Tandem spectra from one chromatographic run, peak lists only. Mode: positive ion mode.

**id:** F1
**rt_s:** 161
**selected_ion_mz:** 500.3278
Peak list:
386.263(21)
385.263(91)
312.206(24)
272.171(100)
254.160(56)
236.148(33)
171.121(66)
129.107(75)
116.075(36)
84.085(26)

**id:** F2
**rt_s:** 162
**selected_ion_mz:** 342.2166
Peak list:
199.153(54)
164.087(5)
163.082(64)
129.113(8)
128.113(100)
116.075(32)
110.076(9)
105.038(71)
86.100(10)
86.064(33)

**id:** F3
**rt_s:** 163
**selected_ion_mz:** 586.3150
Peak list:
374.190(16)
346.194(29)
261.101(21)
243.090(30)
233.105(7)
215.093(14)
214.137(10)
213.133(100)
197.100(9)
151.092(12)

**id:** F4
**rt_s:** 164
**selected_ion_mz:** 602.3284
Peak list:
387.207(5)
357.196(19)
273.119(21)
255.108(27)
245.123(11)
227.112(16)
218.131(11)
217.127(100)
199.114(4)
86.101(5)

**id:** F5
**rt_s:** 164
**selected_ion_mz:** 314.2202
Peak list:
215.147(4)
169.141(7)
153.107(4)
150.069(8)
149.066(100)
125.112(15)
105.038(39)
98.101(4)

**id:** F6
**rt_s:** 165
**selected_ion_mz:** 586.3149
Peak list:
374.189(13)
346.193(26)
261.100(26)
243.090(39)
233.105(12)
215.094(12)
214.134(12)
213.132(100)
197.100(10)
151.093(12)

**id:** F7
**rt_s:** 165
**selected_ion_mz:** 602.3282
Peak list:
357.196(13)
273.119(21)
255.108(25)
245.123(12)
227.112(23)
218.130(12)
217.127(100)
213.131(8)
86.100(6)
70.068(5)

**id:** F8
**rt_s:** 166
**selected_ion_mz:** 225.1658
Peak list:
225.169(21)
215.032(8)
208.163(10)
207.158(100)
179.162(36)
179.127(8)
136.106(7)
109.081(17)
96.073(30)
95.064(12)

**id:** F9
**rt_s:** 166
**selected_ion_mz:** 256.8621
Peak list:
202.116(39)
145.056(40)
128.112(8)
123.122(48)
102.095(100)
99.047(8)
95.091(6)
85.070(6)
84.086(22)
81.074(21)

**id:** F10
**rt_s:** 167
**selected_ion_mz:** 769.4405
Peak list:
554.349(32)
553.347(100)
523.335(81)
434.283(33)
404.272(32)
335.210(76)
317.201(35)
307.214(67)
305.199(57)
277.203(55)

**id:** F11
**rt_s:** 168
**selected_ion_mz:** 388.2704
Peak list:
371.245(10)
243.091(8)
219.168(15)
177.120(30)
174.120(37)
133.092(85)
123.122(7)
117.058(11)
114.097(10)
89.064(100)

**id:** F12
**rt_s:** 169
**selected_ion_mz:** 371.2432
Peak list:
369.213(6)
222.121(6)
177.120(14)
175.102(6)
150.101(6)
149.066(7)
133.092(79)
89.064(100)
87.047(6)
86.102(7)

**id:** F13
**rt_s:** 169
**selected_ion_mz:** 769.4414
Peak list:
554.352(31)
553.346(100)
523.336(93)
434.283(31)
404.273(35)
335.211(75)
317.199(32)
307.215(67)
305.199(65)
277.202(57)

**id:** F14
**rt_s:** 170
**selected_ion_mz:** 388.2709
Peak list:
371.241(11)
227.183(13)
219.167(17)
177.119(17)
174.119(13)
133.092(96)
128.113(42)
114.096(62)
89.064(100)
86.100(11)

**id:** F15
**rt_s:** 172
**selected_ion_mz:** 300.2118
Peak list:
245.162(27)
216.132(94)
202.118(100)
159.072(48)
145.057(57)
143.100(45)
142.128(47)
130.070(68)
102.095(26)
99.050(27)

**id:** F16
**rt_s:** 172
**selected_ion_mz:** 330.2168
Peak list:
231.144(5)
150.070(5)
149.066(100)
143.125(8)
132.108(4)
116.112(12)
114.097(23)
105.038(27)
86.101(6)

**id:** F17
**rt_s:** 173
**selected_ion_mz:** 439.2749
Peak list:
439.275(22)
266.169(8)
265.166(44)
238.175(6)
237.170(34)
154.093(6)
153.081(9)
152.078(100)

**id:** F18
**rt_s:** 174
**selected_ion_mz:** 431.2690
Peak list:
303.100(13)
229.129(20)
203.148(26)
202.134(11)
201.132(100)
155.124(10)
151.044(17)
129.109(9)
116.076(7)
86.100(61)

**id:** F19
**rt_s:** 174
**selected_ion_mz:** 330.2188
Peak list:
150.070(5)
149.066(100)
116.112(13)
114.097(5)
105.038(18)
86.103(4)

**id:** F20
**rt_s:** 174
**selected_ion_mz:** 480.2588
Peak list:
444.233(49)
426.220(19)
397.213(18)
396.209(79)
230.149(100)
212.138(28)
205.107(20)
194.126(13)
188.079(20)
164.115(36)

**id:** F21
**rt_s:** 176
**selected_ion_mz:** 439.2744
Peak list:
439.277(28)
357.199(28)
293.160(23)
275.149(15)
265.167(46)
247.155(12)
245.138(49)
237.171(33)
213.133(15)
152.077(100)

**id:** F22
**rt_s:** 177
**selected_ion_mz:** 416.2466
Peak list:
416.247(15)
217.136(10)
216.133(100)
202.116(43)
159.072(35)
145.056(11)
123.122(27)
115.044(9)
102.096(8)
99.048(7)

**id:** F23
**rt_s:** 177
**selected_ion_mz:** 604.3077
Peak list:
405.220(7)
387.209(8)
386.210(7)
358.204(8)
357.198(24)
274.123(11)
273.121(65)
245.124(34)
218.131(9)
217.128(100)

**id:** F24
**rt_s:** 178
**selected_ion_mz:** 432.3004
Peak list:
415.271(13)
249.079(6)
221.147(5)
177.121(28)
134.095(5)
133.092(100)
89.064(73)
87.048(5)
86.102(4)

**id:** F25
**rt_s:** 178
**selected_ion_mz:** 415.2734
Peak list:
239.137(11)
216.133(35)
203.119(11)
202.117(100)
177.120(8)
159.072(12)
145.056(36)
133.092(36)
123.123(20)
89.065(52)

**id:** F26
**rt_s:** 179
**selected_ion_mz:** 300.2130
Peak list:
249.076(23)
231.064(28)
216.133(47)
202.117(100)
159.072(28)
145.056(38)
123.123(47)
115.044(15)
102.096(92)
99.049(15)

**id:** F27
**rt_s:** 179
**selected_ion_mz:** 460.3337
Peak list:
415.272(16)
305.104(100)
287.092(42)
249.077(55)
247.096(28)
231.066(42)
213.054(14)
133.091(15)
116.077(11)
89.064(12)

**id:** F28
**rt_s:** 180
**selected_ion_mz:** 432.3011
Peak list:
415.272(8)
249.078(11)
247.123(10)
231.065(7)
184.139(8)
177.120(19)
134.095(6)
133.092(72)
89.064(100)
86.099(8)

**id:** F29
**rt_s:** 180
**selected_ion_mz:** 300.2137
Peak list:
231.064(18)
216.133(22)
202.117(100)
193.148(16)
159.073(16)
145.057(39)
123.123(45)
102.096(75)
84.085(17)
81.074(17)

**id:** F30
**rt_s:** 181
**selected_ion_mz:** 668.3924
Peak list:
452.298(46)
434.286(25)
423.289(28)
422.286(100)
335.212(17)
307.216(25)
305.201(33)
277.204(59)
230.150(13)
196.143(29)

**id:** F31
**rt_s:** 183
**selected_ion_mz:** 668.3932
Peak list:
452.297(38)
434.287(18)
423.289(26)
422.286(100)
335.213(15)
307.217(26)
305.201(35)
277.205(72)
230.150(13)
196.143(19)

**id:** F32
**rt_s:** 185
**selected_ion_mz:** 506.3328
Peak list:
452.299(18)
422.287(36)
325.229(46)
307.218(23)
305.201(20)
277.205(65)
248.161(27)
230.150(100)
212.138(52)
164.114(21)

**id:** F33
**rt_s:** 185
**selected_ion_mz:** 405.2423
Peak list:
357.203(10)
247.151(9)
246.146(80)
228.133(14)
145.111(11)
144.108(100)
143.092(8)
128.114(12)
103.046(10)
98.102(20)

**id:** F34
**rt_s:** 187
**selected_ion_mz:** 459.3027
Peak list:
229.129(5)
211.191(6)
177.120(18)
137.067(11)
134.097(7)
133.092(100)
90.068(6)
89.065(86)
87.049(6)
86.101(6)

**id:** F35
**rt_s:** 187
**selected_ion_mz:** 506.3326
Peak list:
422.287(38)
325.229(43)
307.217(42)
305.202(26)
277.206(97)
248.161(31)
230.150(100)
212.138(57)
194.127(22)
164.115(42)

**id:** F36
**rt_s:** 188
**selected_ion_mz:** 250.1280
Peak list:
204.087(61)
203.080(57)
187.085(47)
170.081(52)
159.089(100)
157.073(60)
144.064(65)
141.077(67)
129.076(84)
128.069(47)

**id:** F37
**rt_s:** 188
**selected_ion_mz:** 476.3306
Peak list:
474.257(15)
391.188(17)
260.127(100)
249.086(23)
230.150(16)
216.136(15)
177.121(28)
133.093(46)
120.087(18)
89.065(42)

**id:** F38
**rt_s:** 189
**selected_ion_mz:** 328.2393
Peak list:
249.125(10)
211.192(18)
183.194(45)
167.078(17)
149.067(36)
105.037(15)
99.106(10)
98.980(19)
98.101(100)
86.101(18)

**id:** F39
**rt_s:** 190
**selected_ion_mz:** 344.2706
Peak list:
231.180(9)
215.031(9)
199.191(30)
181.058(32)
163.083(92)
128.113(14)
106.041(10)
105.039(92)
99.052(8)
86.101(100)

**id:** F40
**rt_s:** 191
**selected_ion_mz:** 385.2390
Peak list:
325.202(62)
282.197(30)
254.199(71)
228.172(34)
211.130(50)
168.121(100)
166.106(80)
140.125(42)
132.108(60)
86.101(78)

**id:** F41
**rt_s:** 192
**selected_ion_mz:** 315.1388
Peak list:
150.070(11)
149.067(100)
120.087(6)
105.039(35)

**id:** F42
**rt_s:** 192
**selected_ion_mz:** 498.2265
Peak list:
496.301(33)
479.275(20)
461.261(16)
323.177(19)
239.151(46)
213.134(14)
195.125(25)
194.127(100)
168.056(15)
140.059(15)

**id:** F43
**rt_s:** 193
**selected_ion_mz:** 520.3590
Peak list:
503.331(16)
221.149(6)
219.111(4)
177.121(36)
175.105(5)
134.097(7)
133.093(100)
131.076(5)
89.064(69)
87.049(5)

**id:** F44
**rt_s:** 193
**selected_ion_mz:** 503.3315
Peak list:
343.218(8)
258.122(12)
230.150(9)
177.121(29)
156.085(8)
134.097(7)
133.093(100)
126.062(6)
89.064(97)
87.050(10)

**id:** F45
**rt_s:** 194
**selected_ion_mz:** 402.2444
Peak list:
257.199(5)
241.203(11)
145.112(6)
144.109(91)
129.117(7)
128.113(100)
86.101(16)

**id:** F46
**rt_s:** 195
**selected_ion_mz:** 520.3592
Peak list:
360.210(28)
342.199(22)
293.175(17)
201.112(13)
183.102(14)
174.100(44)
157.093(12)
156.089(100)
133.092(22)
89.064(14)

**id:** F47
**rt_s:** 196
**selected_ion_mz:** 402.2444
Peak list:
241.206(9)
205.104(6)
181.060(6)
167.079(13)
159.094(5)
145.110(8)
144.109(88)
129.116(7)
128.114(100)
86.101(17)

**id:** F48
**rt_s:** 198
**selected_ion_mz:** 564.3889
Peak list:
548.364(7)
547.360(21)
451.280(6)
338.188(10)
337.122(7)
221.150(10)
177.121(42)
134.096(8)
133.093(100)
89.065(58)

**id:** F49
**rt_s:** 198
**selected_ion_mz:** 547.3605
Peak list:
545.304(8)
365.240(8)
341.232(6)
337.122(9)
285.147(7)
177.122(28)
134.097(8)
133.093(100)
89.065(70)
87.049(8)

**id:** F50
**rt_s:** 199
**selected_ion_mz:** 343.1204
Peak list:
217.119(10)
182.064(12)
181.059(100)
163.084(59)
140.056(7)
130.129(36)
128.114(8)
123.122(9)
110.040(8)
105.039(42)

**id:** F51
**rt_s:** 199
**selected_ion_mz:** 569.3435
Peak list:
569.344(100)
451.278(2)
338.188(5)
323.214(7)
249.126(4)
245.109(5)
217.112(3)
214.138(3)
213.135(23)
116.077(3)

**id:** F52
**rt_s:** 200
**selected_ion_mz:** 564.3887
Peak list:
451.277(39)
339.194(19)
338.188(71)
337.123(20)
323.212(29)
267.172(22)
181.059(22)
177.121(38)
133.093(100)
89.065(63)

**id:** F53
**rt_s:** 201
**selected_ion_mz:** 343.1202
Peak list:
182.062(8)
181.059(100)
164.086(8)
163.084(52)
153.063(12)
140.054(7)
137.067(12)
128.114(17)
105.039(49)
86.101(6)

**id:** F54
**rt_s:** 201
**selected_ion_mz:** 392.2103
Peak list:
271.186(20)
254.176(18)
253.172(79)
197.107(15)
167.080(12)
159.089(100)
157.074(57)
137.067(18)
133.072(54)
120.088(20)

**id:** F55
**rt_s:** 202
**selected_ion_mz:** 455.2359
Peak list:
279.148(10)
251.153(37)
224.160(11)
223.156(100)
180.112(34)
127.046(35)
109.033(10)
107.055(33)
103.044(14)
85.033(11)

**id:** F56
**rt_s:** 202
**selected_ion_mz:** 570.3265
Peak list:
408.235(21)
323.214(42)
253.131(16)
245.109(20)
243.147(31)
217.110(12)
215.150(24)
214.138(12)
213.135(100)
128.114(49)

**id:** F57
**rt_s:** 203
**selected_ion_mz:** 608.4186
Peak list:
608.416(11)
592.395(7)
591.392(24)
267.172(28)
265.180(6)
221.150(10)
177.122(46)
134.096(6)
133.093(100)
89.065(52)

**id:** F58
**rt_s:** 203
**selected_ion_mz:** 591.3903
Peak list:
275.106(8)
267.169(10)
221.151(5)
181.106(5)
177.122(34)
134.095(9)
133.093(100)
131.077(6)
89.065(68)
87.050(6)

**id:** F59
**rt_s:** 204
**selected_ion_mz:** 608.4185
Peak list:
608.414(13)
591.392(13)
378.268(9)
365.154(13)
293.178(19)
268.174(15)
267.170(100)
177.122(24)
133.093(65)
89.065(41)

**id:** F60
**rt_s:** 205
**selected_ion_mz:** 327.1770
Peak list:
301.150(12)
247.099(12)
229.088(9)
163.085(32)
151.084(10)
145.072(11)
137.067(100)
135.088(11)
133.072(16)
131.055(19)

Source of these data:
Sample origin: Homo sapiens
Acquired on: maXis
Preparation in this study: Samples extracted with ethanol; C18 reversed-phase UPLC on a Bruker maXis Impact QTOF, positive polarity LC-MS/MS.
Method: C18 RP-UPLC maXis Impact positive mode
Clinical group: healthy late preterm infant
Material: feces
Tags: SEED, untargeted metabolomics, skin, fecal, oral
